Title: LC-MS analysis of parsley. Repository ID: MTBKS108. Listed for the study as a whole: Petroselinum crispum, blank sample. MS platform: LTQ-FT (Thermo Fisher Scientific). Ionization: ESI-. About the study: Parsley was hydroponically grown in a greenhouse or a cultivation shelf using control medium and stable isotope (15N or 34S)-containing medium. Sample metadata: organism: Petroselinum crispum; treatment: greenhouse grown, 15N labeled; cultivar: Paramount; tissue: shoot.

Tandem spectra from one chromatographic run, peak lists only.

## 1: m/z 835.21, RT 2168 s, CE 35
470.37 / 0.677
471.13 / 0.722
539.31 / 0.387
593.23 / 0.440
673.21 / 1.000
737.34 / 0.582
746.56 / 0.626
755.18 / 0.409
775.30 / 0.503
817.24 / 0.690

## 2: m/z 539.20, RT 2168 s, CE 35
215.11 / 0.193
257.08 / 0.033
287.13 / 0.058
317.20 / 0.150
377.14 / 1.000
493.28 / 0.024

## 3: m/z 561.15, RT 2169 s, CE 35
517.18 / 1.000

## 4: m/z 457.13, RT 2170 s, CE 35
162.99 / 1.000
232.98 / 0.088
293.14 / 0.133

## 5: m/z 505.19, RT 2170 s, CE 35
175.02 / 0.262
385.22 / 0.230
387.33 / 0.209
399.17 / 0.703
415.25 / 0.211
429.05 / 0.170
445.17 / 0.675
459.23 / 0.171
473.15 / 0.237
487.31 / 1.000

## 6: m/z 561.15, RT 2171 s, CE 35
517.22 / 1.000

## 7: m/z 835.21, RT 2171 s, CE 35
401.56 / 0.277
455.31 / 0.438
471.02 / 0.460
671.99 / 0.324
699.50 / 0.356
747.36 / 0.453
796.32 / 0.524
805.13 / 0.622
807.16 / 0.277
817.46 / 1.000

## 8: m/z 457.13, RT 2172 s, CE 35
162.98 / 1.000
232.97 / 0.104
293.12 / 0.122

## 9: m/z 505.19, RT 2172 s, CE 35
174.95 / 0.256
385.19 / 0.210
387.16 / 0.223
399.13 / 0.589
415.17 / 0.161
445.34 / 0.547
459.11 / 0.248
469.28 / 0.192
473.23 / 0.165
487.21 / 1.000

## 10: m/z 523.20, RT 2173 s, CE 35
343.34 / 0.043
361.18 / 0.179
418.93 / 0.021
425.31 / 0.027
463.41 / 0.035
477.18 / 1.000
505.34 / 0.081

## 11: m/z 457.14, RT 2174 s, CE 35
163.01 / 1.000
191.05 / 0.020
233.12 / 0.086
293.03 / 0.177

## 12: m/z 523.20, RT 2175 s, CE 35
343.16 / 0.057
361.25 / 0.140
419.16 / 0.027
425.20 / 0.042
463.05 / 0.041
477.18 / 1.000
479.20 / 0.030
487.17 / 0.026
505.16 / 0.106

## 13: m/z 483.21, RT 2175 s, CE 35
161.03 / 0.036
174.98 / 0.027
307.30 / 0.081
351.33 / 0.302
393.21 / 0.027
423.36 / 0.046
431.16 / 0.032
437.32 / 1.000
439.21 / 0.044
465.37 / 0.105

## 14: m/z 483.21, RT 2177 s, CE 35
160.99 / 0.040
175.06 / 0.042
307.22 / 0.104
351.33 / 0.312
365.31 / 0.025
423.26 / 0.057
437.17 / 1.000
439.20 / 0.033
447.24 / 0.051
465.28 / 0.173

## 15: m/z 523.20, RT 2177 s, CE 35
343.24 / 0.062
361.16 / 0.151
425.16 / 0.031
463.38 / 0.025
477.23 / 1.000
479.23 / 0.022
505.22 / 0.107

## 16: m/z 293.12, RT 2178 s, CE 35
88.90 / 0.034
101.05 / 0.040
112.98 / 0.062
118.98 / 0.038
130.99 / 1.000
173.10 / 0.056

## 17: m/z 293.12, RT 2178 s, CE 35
85.06 / 0.028
89.00 / 0.027
100.99 / 0.044
113.03 / 0.073
118.95 / 0.039
131.05 / 1.000
143.01 / 0.026
173.12 / 0.058
178.95 / 0.024

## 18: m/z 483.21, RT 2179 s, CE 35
161.00 / 0.063
175.01 / 0.054
307.29 / 0.178
351.33 / 0.582
423.28 / 0.177
431.27 / 0.048
437.26 / 1.000
439.21 / 0.040
447.29 / 0.044
465.31 / 0.247

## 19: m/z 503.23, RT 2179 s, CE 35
178.95 / 0.075
323.07 / 0.050
341.16 / 0.061
377.03 / 0.040
445.22 / 0.083
457.28 / 1.000
459.25 / 0.056
465.39 / 0.074
470.96 / 0.041
485.19 / 0.194

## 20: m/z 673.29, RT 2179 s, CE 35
293.17 / 0.604
455.14 / 0.099
553.09 / 0.076
575.22 / 1.000
655.16 / 0.035

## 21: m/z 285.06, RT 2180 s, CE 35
152.94 / 1.000

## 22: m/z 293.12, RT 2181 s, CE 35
89.01 / 0.028
101.05 / 0.042
113.00 / 0.058
118.94 / 0.046
130.97 / 1.000
173.06 / 0.052

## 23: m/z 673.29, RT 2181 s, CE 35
293.25 / 0.808
455.10 / 0.065
553.14 / 0.057
575.22 / 1.000
655.02 / 0.046

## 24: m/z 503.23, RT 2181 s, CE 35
179.07 / 0.024
323.30 / 0.027
341.13 / 0.021
457.18 / 1.000
459.40 / 0.045
485.10 / 0.043

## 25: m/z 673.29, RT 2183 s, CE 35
293.17 / 1.000
455.02 / 0.075
553.00 / 0.067
575.15 / 0.886

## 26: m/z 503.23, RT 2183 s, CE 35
245.06 / 0.034
425.08 / 0.024
442.96 / 0.024
457.18 / 1.000
485.17 / 0.038

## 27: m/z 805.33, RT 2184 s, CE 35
503.59 / 0.245
511.23 / 1.000
583.37 / 0.350
644.33 / 0.229
661.38 / 0.271
715.51 / 0.241
743.35 / 0.371
761.32 / 0.552
785.47 / 0.340
787.26 / 0.243

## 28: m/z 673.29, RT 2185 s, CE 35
294.20 / 0.025
456.21 / 0.071
554.25 / 0.056
576.22 / 1.000
630.12 / 0.055
656.11 / 0.030

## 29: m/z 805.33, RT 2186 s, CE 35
425.39 / 0.306
478.89 / 0.276
511.16 / 1.000
583.19 / 0.810
642.86 / 0.402
673.39 / 0.256
715.39 / 0.250
785.65 / 0.236
786.70 / 0.238
787.41 / 0.466

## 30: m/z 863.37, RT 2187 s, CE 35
483.10 / 1.000
485.37 / 0.294
569.28 / 0.442
615.36 / 0.329
624.38 / 0.253
687.55 / 0.962
793.59 / 0.397
803.47 / 0.330
819.54 / 0.711
845.42 / 0.644

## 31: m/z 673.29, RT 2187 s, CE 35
456.15 / 0.048
498.33 / 0.026
542.27 / 0.036
554.18 / 0.041
576.23 / 1.000
582.55 / 0.036
628.17 / 0.022
629.72 / 0.030
656.25 / 0.028

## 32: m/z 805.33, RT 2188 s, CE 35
510.64 / 0.354
511.27 / 1.000
583.31 / 0.316
634.28 / 0.340
643.20 / 0.250
743.39 / 0.272
761.09 / 0.461
785.72 / 0.486
786.65 / 0.217
787.40 / 0.515

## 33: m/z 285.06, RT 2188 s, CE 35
109.05 / 0.022
152.95 / 1.000

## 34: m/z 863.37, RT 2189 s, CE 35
491.21 / 0.311
544.04 / 0.458
669.46 / 0.442
687.31 / 0.317
789.19 / 0.779
798.32 / 0.481
819.28 / 0.853
831.23 / 1.000
845.26 / 0.807
847.18 / 0.701

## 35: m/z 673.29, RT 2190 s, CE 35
288.28 / 0.033
293.27 / 0.030
294.24 / 0.051
334.38 / 0.026
456.19 / 0.085
498.38 / 0.040
504.25 / 0.033
536.40 / 0.037
554.04 / 0.070
576.18 / 1.000

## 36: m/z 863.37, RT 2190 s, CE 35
433.21 / 0.178
477.17 / 0.158
709.83 / 0.222
721.13 / 0.204
726.12 / 0.263
731.57 / 0.415
776.23 / 0.265
778.33 / 1.000
820.36 / 0.340
846.52 / 0.162

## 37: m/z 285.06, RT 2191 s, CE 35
108.95 / 0.023
152.95 / 1.000

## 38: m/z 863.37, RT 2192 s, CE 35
483.03 / 0.990
489.52 / 0.382
609.38 / 0.432
687.23 / 0.497
693.17 / 0.753
741.52 / 0.371
795.79 / 0.573
798.10 / 0.598
845.26 / 1.000
847.27 / 0.832

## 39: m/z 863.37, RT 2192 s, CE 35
484.16 / 0.241
538.42 / 0.261
570.24 / 0.284
726.19 / 0.521
746.34 / 0.287
757.17 / 0.270
778.22 / 1.000
820.37 / 0.509
844.16 / 0.286
846.46 / 0.249

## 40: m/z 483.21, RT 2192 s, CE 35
175.01 / 0.450
307.17 / 0.492
308.32 / 0.613
351.19 / 0.652
352.27 / 0.770
423.19 / 0.200
424.28 / 0.773
448.34 / 0.229
465.27 / 0.244
466.34 / 1.000

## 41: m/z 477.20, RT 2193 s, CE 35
148.50 / 0.328
149.11 / 0.861
191.13 / 0.586
293.14 / 0.833
311.14 / 0.363
314.09 / 0.297
345.25 / 0.813
357.18 / 0.297
431.13 / 1.000
459.25 / 0.532

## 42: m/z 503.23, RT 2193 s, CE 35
301.19 / 0.128
397.99 / 0.078
414.71 / 0.125
444.33 / 0.087
457.17 / 0.360
458.21 / 1.000
459.02 / 0.087
460.25 / 0.176
467.78 / 0.074
486.09 / 0.234

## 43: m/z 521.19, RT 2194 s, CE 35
156.92 / 0.192
161.00 / 0.112
175.01 / 0.362
183.05 / 0.694
337.22 / 0.109
345.25 / 0.804
461.30 / 0.287
476.60 / 0.121
485.20 / 0.156
503.12 / 1.000

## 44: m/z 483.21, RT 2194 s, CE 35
161.08 / 0.174
175.05 / 0.312
307.30 / 0.798
308.18 / 0.461
351.18 / 1.000
352.28 / 0.880
423.15 / 0.605
424.23 / 0.314
465.25 / 0.482
466.30 / 0.360

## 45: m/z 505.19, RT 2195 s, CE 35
175.03 / 0.056
193.05 / 0.048
301.07 / 0.041
343.18 / 0.028
387.35 / 0.042
443.16 / 0.027
445.30 / 0.150
459.24 / 1.000
469.30 / 0.051
487.35 / 0.192

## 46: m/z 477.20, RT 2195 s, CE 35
148.99 / 0.898
191.02 / 0.385
293.17 / 1.000
314.10 / 0.417
315.07 / 0.350
344.09 / 0.416
345.24 / 0.710
357.30 / 0.588
431.06 / 0.528
459.27 / 0.349

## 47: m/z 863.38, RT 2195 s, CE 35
275.27 / 0.355
538.37 / 0.348
565.30 / 0.533
778.34 / 0.991
782.69 / 0.292
794.99 / 0.443
820.21 / 1.000
842.46 / 0.179
846.74 / 0.616
848.53 / 0.441

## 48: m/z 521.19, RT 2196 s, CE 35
156.94 / 0.277
161.02 / 0.215
175.04 / 0.314
183.07 / 0.472
327.17 / 0.160
337.18 / 0.156
345.12 / 1.000
461.22 / 0.225
485.32 / 0.161
503.18 / 0.987

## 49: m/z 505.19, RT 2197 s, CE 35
174.97 / 0.036
193.13 / 0.038
343.04 / 0.022
387.25 / 0.026
445.25 / 0.034
459.22 / 1.000
469.27 / 0.023
487.20 / 0.114

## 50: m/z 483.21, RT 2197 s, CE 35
161.05 / 0.149
174.93 / 0.153
307.24 / 0.360
308.25 / 0.416
351.24 / 0.902
352.30 / 1.000
423.26 / 0.210
424.32 / 0.379
465.24 / 0.165
466.28 / 0.447

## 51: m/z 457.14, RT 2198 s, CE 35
161.04 / 0.040
162.94 / 1.000
205.04 / 0.108
281.07 / 0.024
325.23 / 0.195
413.29 / 0.028
439.27 / 0.057

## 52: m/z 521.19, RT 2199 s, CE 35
157.03 / 0.236
160.95 / 0.262
175.01 / 0.354
183.10 / 0.871
337.25 / 0.169
345.20 / 1.000
461.26 / 0.436
483.16 / 0.133
485.09 / 0.161
503.28 / 0.950

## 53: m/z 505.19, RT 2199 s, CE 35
445.13 / 0.030
459.21 / 1.000
487.31 / 0.049

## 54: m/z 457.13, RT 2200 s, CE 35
161.00 / 0.065
163.06 / 1.000
205.10 / 0.115
281.26 / 0.020
325.17 / 0.180
439.15 / 0.028

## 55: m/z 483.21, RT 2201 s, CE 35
161.05 / 0.163
174.97 / 0.122
307.23 / 0.474
350.71 / 0.153
351.32 / 1.000
365.25 / 0.117
423.25 / 0.459
439.20 / 0.228
447.32 / 0.131
465.26 / 0.539

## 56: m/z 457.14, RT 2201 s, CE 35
161.01 / 0.047
163.06 / 1.000
205.11 / 0.096
281.13 / 0.043
307.07 / 0.029
325.11 / 0.150
439.15 / 0.026

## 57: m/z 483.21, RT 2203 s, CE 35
156.82 / 0.124
161.04 / 0.182
174.97 / 0.253
307.16 / 0.646
351.22 / 1.000
365.24 / 0.155
422.79 / 0.168
423.41 / 0.396
439.30 / 0.149
465.27 / 0.733

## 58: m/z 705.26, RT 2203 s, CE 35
325.12 / 1.000
376.04 / 0.133
377.01 / 0.036
379.16 / 0.200
540.10 / 0.145
541.13 / 0.091
543.10 / 0.023
661.16 / 0.054
687.21 / 0.030

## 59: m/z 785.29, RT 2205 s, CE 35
325.11 / 1.000
459.19 / 0.444

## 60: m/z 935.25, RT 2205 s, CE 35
599.76 / 1.000
721.11 / 0.734
798.52 / 0.622
